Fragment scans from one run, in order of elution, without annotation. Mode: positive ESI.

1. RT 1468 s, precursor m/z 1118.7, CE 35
- VERY STRONG: 1101.4
- STRONG: 636.8 / 796.2 / 810.3 / 936.9 / 1044.0 / 1050.7 / 1065.4 / 1099.4
- MEDIUM: 317.0 / 360.4 / 741.6 / 829.3 / 911.6 / 1058.5 / 1059.9 / 1098.3 / 1099.6

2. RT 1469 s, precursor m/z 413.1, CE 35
- VERY STRONG: 281.0
- MEDIUM: 282.0
- WEAK: 268.1 / 371.7

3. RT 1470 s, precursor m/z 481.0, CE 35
- VERY STRONG: 439.9
- STRONG: 440.9
- MEDIUM: 438.9 / 457.5 / 462.9

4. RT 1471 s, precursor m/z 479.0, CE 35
- VERY STRONG: 437.9
- STRONG: 438.9
- MEDIUM: 455.4

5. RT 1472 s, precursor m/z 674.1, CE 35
- VERY STRONG: 297.0
- STRONG: 233.1 / 298.0 / 299.0 / 439.8
- MEDIUM: 234.1 / 295.0 / 300.1 / 314.7 / 437.9 / 438.8 / 441.8 / 492.7 / 493.0 / 512.7 / 558.3 / 561.7 / 662.4

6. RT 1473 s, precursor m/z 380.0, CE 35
- VERY STRONG: 311.9
- STRONG: 310.9
- MEDIUM: 309.9 / 312.9
- WEAK: 362.0

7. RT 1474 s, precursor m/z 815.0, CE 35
- VERY STRONG: 437.9 / 439.9
- STRONG: 343.8 / 441.9
- MEDIUM: 241.9 / 341.9 / 345.9 / 438.9 / 440.9 / 455.4 / 457.5 / 531.6 / 531.9 / 533.7 / 533.9 / 617.0 / 619.1 / 737.7

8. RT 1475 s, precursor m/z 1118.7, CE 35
- VERY STRONG: 1101.3
- STRONG: 1099.4 / 1100.2 / 1101.0
- MEDIUM: 607.4 / 648.3 / 655.2 / 666.1 / 810.9 / 829.3 / 837.7 / 843.7 / 844.1 / 972.4 / 1005.1 / 1056.7 / 1072.2 / 1092.1

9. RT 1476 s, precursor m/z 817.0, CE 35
- VERY STRONG: 437.9 / 439.9
- STRONG: 343.9 / 345.9 / 440.9 / 441.9 / 533.8
- MEDIUM: 242.0 / 244.0 / 347.8 / 438.8 / 442.9 / 443.8 / 457.5 / 531.8 / 535.9 / 619.1 / 621.0

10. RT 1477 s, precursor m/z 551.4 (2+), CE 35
- VERY STRONG: 324.1 / 778.3
- STRONG: 438.0 / 504.9 / 532.7 / 631.7 / 631.8 / 632.2 / 690.3 / 732.7 / 746.9 / 779.0 / 779.3 / 988.3
- MEDIUM: 494.7 / 510.5 / 533.1 / 676.3

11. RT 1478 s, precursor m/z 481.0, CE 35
- VERY STRONG: 439.9
- STRONG: 438.9 / 440.9
- MEDIUM: 457.1 / 457.5
- WEAK: 437.9 / 456.6 / 456.8 / 462.9

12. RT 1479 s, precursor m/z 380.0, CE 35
- VERY STRONG: 311.9
- STRONG: 310.9
- MEDIUM: 309.9 / 312.9
- WEAK: 338.8

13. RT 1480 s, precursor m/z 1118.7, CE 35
- VERY STRONG: 1101.4 / 1101.6 / 1102.4
- STRONG: 1039.8 / 1093.5 / 1101.9
- MEDIUM: 654.5 / 829.8 / 894.0 / 908.3 / 910.7 / 983.2 / 1015.2 / 1072.3 / 1099.8 / 1100.3 / 1100.6 / 1100.7

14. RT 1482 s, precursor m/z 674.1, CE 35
- VERY STRONG: 233.1 / 297.0
- STRONG: 298.9 / 439.9
- MEDIUM: 234.2 / 295.0 / 298.0 / 314.8 / 438.0 / 438.9 / 440.9 / 441.8 / 510.9 / 512.9 / 561.4 / 561.9 / 562.0 / 628.0

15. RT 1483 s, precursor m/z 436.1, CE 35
- VERY STRONG: 195.0 / 382.9 / 418.9
- STRONG: 213.0 / 237.0
- MEDIUM: 162.9 / 171.0 / 195.9 / 261.0 / 266.0 / 279.0 / 364.9 / 382.2 / 383.9 / 400.8 / 418.2 / 419.9
- WEAK: 417.0

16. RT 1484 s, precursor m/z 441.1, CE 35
- VERY STRONG: 397.0
- STRONG: 397.9 / 398.1
- MEDIUM: 355.0
- WEAK: 226.9 / 270.9 / 379.1

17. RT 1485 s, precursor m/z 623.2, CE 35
- VERY STRONG: 187.9 / 204.9
- MEDIUM: 205.9 / 580.6
- WEAK: 189.0 / 407.1 / 438.0 / 561.6 / 562.9 / 580.4 / 581.1 / 582.7 / 605.0

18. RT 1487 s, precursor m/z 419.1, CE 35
- VERY STRONG: 195.0 / 382.9
- STRONG: 213.0 / 237.0 / 279.1 / 364.9
- MEDIUM: 162.9 / 170.9 / 261.0
- WEAK: 169.9 / 180.9 / 196.0 / 371.9 / 376.9 / 377.8 / 384.0 / 400.8 / 401.0

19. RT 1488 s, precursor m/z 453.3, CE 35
- VERY STRONG: 205.0
- STRONG: 187.9
- MEDIUM: 145.9 / 205.9 / 411.0
- WEAK: 189.0 / 248.9 / 412.9

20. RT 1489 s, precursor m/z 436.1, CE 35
- VERY STRONG: 195.0 / 383.0 / 418.8
- STRONG: 212.9 / 237.0
- MEDIUM: 162.9 / 170.9 / 266.0 / 279.0 / 365.0 / 384.0 / 419.8
- WEAK: 195.9 / 196.1 / 238.0 / 261.2 / 400.8 / 401.0

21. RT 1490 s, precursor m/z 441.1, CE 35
- VERY STRONG: 397.0
- MEDIUM: 355.1 / 397.9 / 398.1
- WEAK: 192.9 / 270.8 / 367.1 / 379.1

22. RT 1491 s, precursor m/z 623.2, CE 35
- VERY STRONG: 188.0 / 205.0
- MEDIUM: 189.1 / 206.0
- WEAK: 194.9 / 382.8 / 418.7

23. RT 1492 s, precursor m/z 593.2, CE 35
- VERY STRONG: 205.0
- STRONG: 187.9
- MEDIUM: 205.9
- WEAK: 189.0 / 206.1

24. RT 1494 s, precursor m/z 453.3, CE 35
- VERY STRONG: 205.0
- STRONG: 188.0
- MEDIUM: 145.9
- WEAK: 188.9 / 205.9 / 249.0 / 305.1

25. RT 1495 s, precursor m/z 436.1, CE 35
- VERY STRONG: 195.0 / 382.9 / 418.9
- STRONG: 213.0 / 237.0
- MEDIUM: 162.9 / 171.0 / 260.9 / 261.1 / 265.9 / 278.9 / 364.9 / 383.9 / 391.0 / 419.6 / 419.9
- WEAK: 400.8 / 417.1

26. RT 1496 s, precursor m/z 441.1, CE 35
- VERY STRONG: 397.0
- MEDIUM: 355.0 / 398.0
- WEAK: 192.9 / 226.9 / 270.9 / 379.1

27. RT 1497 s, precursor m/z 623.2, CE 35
- VERY STRONG: 188.0 / 205.0
- MEDIUM: 189.0 / 206.0
- WEAK: 437.8

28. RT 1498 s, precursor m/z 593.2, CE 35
- VERY STRONG: 205.0
- STRONG: 188.0

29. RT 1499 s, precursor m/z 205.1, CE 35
- VERY STRONG: 188.0
- MEDIUM: 189.0

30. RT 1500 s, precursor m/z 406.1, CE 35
- VERY STRONG: 207.0 / 352.9
- STRONG: 165.0 / 188.9 / 249.0 / 388.8
- MEDIUM: 207.9 / 231.0 / 250.0 / 316.9 / 334.9 / 353.9 / 364.9
- WEAK: 132.8 / 133.0 / 247.9 / 248.1 / 363.7

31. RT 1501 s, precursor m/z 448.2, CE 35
- VERY STRONG: 259.0 / 301.1
- STRONG: 260.0 / 284.0 / 302.0 / 319.2 / 406.1 / 430.2 / 431.1
- MEDIUM: 277.1 / 285.0 / 320.1 / 388.0 / 402.1 / 407.1 / 413.1
- WEAK: 303.0 / 432.2

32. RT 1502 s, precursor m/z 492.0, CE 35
- VERY STRONG: 450.8
- MEDIUM: 406.9
- WEAK: 449.8 / 451.8

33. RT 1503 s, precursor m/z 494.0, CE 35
- VERY STRONG: 452.9
- STRONG: 451.9
- MEDIUM: 408.8 / 450.8 / 453.8
- WEAK: 470.2

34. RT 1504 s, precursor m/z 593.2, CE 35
- VERY STRONG: 205.0
- STRONG: 188.0
- MEDIUM: 188.9 / 206.0 / 354.9 / 550.6 / 552.7 / 574.5
- WEAK: 417.2 / 430.9 / 459.9 / 528.9 / 545.7 / 574.1 / 575.2 / 579.5 / 582.2 / 583.3

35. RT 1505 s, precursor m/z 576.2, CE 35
- VERY STRONG: 447.0
- STRONG: 448.0
- WEAK: 329.9 / 429.9

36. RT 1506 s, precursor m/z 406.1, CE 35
- VERY STRONG: 207.0 / 249.1 / 352.9
- STRONG: 165.0 / 188.9 / 231.0 / 354.0 / 388.8
- MEDIUM: 208.0 / 227.0 / 248.0 / 250.1 / 265.9 / 334.9 / 363.6 / 363.8 / 364.9 / 365.8

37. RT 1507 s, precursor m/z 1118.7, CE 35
- VERY STRONG: 810.8 / 822.4 / 1029.1 / 1099.5 / 1100.9 / 1101.3 / 1101.5 / 1102.5
- STRONG: 665.3 / 762.9 / 811.3 / 862.9 / 876.8 / 888.1 / 999.4 / 1017.2 / 1090.7 / 1098.7

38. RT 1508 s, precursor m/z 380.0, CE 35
- VERY STRONG: 311.8
- STRONG: 310.8
- MEDIUM: 309.9 / 312.8

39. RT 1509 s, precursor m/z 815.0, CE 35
- VERY STRONG: 437.8 / 439.8
- STRONG: 343.9 / 426.9 / 438.8 / 441.9 / 531.9
- MEDIUM: 241.9 / 244.0 / 346.0 / 347.8 / 440.8 / 455.4 / 533.8 / 534.1 / 619.1 / 681.9 / 796.4

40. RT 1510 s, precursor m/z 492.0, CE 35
- VERY STRONG: 450.8
- MEDIUM: 162.8 / 257.0 / 360.0 / 360.9 / 377.2 / 444.0 / 444.9 / 445.1 / 446.9 / 449.9 / 451.8 / 452.8 / 454.7 / 455.0 / 456.9 / 472.9 / 475.1

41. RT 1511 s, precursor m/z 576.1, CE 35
- VERY STRONG: 447.0
- STRONG: 448.0
- MEDIUM: 329.9
- WEAK: 429.9 / 558.0

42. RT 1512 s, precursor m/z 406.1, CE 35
- VERY STRONG: 207.0 / 249.0 / 352.9
- STRONG: 165.0 / 189.0 / 231.0 / 334.9
- MEDIUM: 208.0 / 232.0 / 248.1 / 250.1 / 265.9 / 316.9 / 354.0 / 370.8 / 388.5 / 388.8
- WEAK: 133.0

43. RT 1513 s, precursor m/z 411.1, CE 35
- VERY STRONG: 367.0
- MEDIUM: 325.0 / 368.0
- WEAK: 226.9 / 271.0 / 349.0

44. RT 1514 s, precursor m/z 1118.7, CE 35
- VERY STRONG: 1101.4
- STRONG: 682.3 / 825.5 / 853.1 / 889.1 / 916.5 / 923.5 / 924.1 / 925.1 / 965.1 / 1025.6 / 1038.1 / 1062.9 / 1072.4 / 1081.0 / 1098.2 / 1098.6 / 1099.5

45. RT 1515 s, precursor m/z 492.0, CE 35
- VERY STRONG: 450.8
- STRONG: 163.0 / 454.6 / 454.8 / 455.0
- MEDIUM: 257.0 / 332.8 / 350.8 / 351.0 / 411.0 / 449.8 / 450.0 / 452.8 / 454.2 / 455.6 / 455.8 / 456.0 / 473.1

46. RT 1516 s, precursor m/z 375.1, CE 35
- VERY STRONG: 307.8
- STRONG: 126.9

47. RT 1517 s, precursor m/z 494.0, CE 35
- VERY STRONG: 452.8
- STRONG: 449.1 / 451.6
- MEDIUM: 162.8 / 163.0 / 163.9 / 375.2 / 448.6 / 448.9 / 450.7 / 451.1 / 454.8 / 457.0 / 458.9 / 470.9 / 471.6 / 475.0 / 484.0

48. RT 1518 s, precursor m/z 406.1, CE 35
- VERY STRONG: 207.0 / 249.0 / 352.9
- STRONG: 165.0 / 188.9 / 231.0 / 266.0
- MEDIUM: 133.0 / 208.0 / 248.0 / 250.1 / 316.9 / 334.8 / 335.0 / 353.9 / 370.9 / 388.5 / 388.8

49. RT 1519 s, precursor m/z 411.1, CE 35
- VERY STRONG: 367.1
- STRONG: 368.1
- MEDIUM: 325.0
- WEAK: 227.0 / 271.0 / 349.1 / 369.0

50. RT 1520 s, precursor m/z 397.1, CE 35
- VERY STRONG: 353.0
- STRONG: 311.1
- MEDIUM: 227.0 / 271.0 / 354.0
- WEAK: 148.9 / 312.0 / 379.0

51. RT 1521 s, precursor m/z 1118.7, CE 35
- VERY STRONG: 1101.1 / 1101.3
- STRONG: 651.9 / 681.1 / 745.2 / 811.3 / 832.7 / 861.0 / 869.1 / 955.0 / 993.0 / 1033.9 / 1038.5 / 1074.0 / 1076.5 / 1099.4 / 1100.1 / 1101.6

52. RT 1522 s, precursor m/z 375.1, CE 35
- VERY STRONG: 126.9
- MEDIUM: 127.9 / 307.8

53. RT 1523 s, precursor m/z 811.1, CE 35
- VERY STRONG: 679.8 / 736.3 / 736.8
- STRONG: 315.0 / 418.9 / 562.8 / 680.2 / 680.7 / 787.8 / 788.2
- MEDIUM: 436.7 / 436.9 / 665.9 / 684.8 / 722.4 / 722.8 / 788.8 / 793.3

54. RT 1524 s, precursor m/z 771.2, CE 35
- VERY STRONG: 397.0
- MEDIUM: 353.1
- WEAK: 520.0 / 520.8 / 522.0 / 522.9

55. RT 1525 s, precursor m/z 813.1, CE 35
- VERY STRONG: 437.9 / 564.6 / 737.3 / 802.7
- STRONG: 317.0 / 420.8 / 438.8 / 439.9 / 562.7 / 563.7 / 680.3 / 680.6 / 681.3 / 685.7 / 736.2 / 736.8 / 738.2 / 788.8

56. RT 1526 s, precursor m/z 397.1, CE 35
- VERY STRONG: 353.0
- STRONG: 311.1 / 354.0
- MEDIUM: 227.0 / 271.0
- WEAK: 148.9 / 312.0 / 378.8 / 379.0

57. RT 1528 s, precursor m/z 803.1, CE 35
- VERY STRONG: 554.8
- STRONG: 410.9 / 428.7 / 429.0 / 555.7
- MEDIUM: 305.9 / 306.9 / 342.9 / 409.8 / 427.8 / 468.9 / 553.7 / 553.9 / 675.5 / 675.8 / 676.8 / 716.7 / 736.2

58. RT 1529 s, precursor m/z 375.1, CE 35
- VERY STRONG: 126.9
- MEDIUM: 127.9 / 307.9

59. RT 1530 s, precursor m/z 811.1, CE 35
- VERY STRONG: 736.3 / 736.8
- STRONG: 680.0 / 680.8 / 737.2 / 787.8 / 788.2
- MEDIUM: 562.7 / 665.8 / 666.1 / 666.3 / 722.4 / 722.8 / 737.8 / 788.7 / 793.3 / 793.7 / 801.9

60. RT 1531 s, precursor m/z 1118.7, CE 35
- VERY STRONG: 1101.0 / 1101.3 / 1101.5
- STRONG: 340.3 / 732.1 / 841.7 / 912.0 / 942.7 / 943.5 / 1012.7 / 1027.2 / 1033.5 / 1045.8 / 1099.2 / 1099.6 / 1099.7 / 1100.3 / 1100.5

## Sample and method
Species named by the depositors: Lotus japonicus
Instrument: LTQ-FT (Thermo Fisher Scientific)
This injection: ecotype: MG-20; tissue: stem; organism: Lotus japonicus
Title: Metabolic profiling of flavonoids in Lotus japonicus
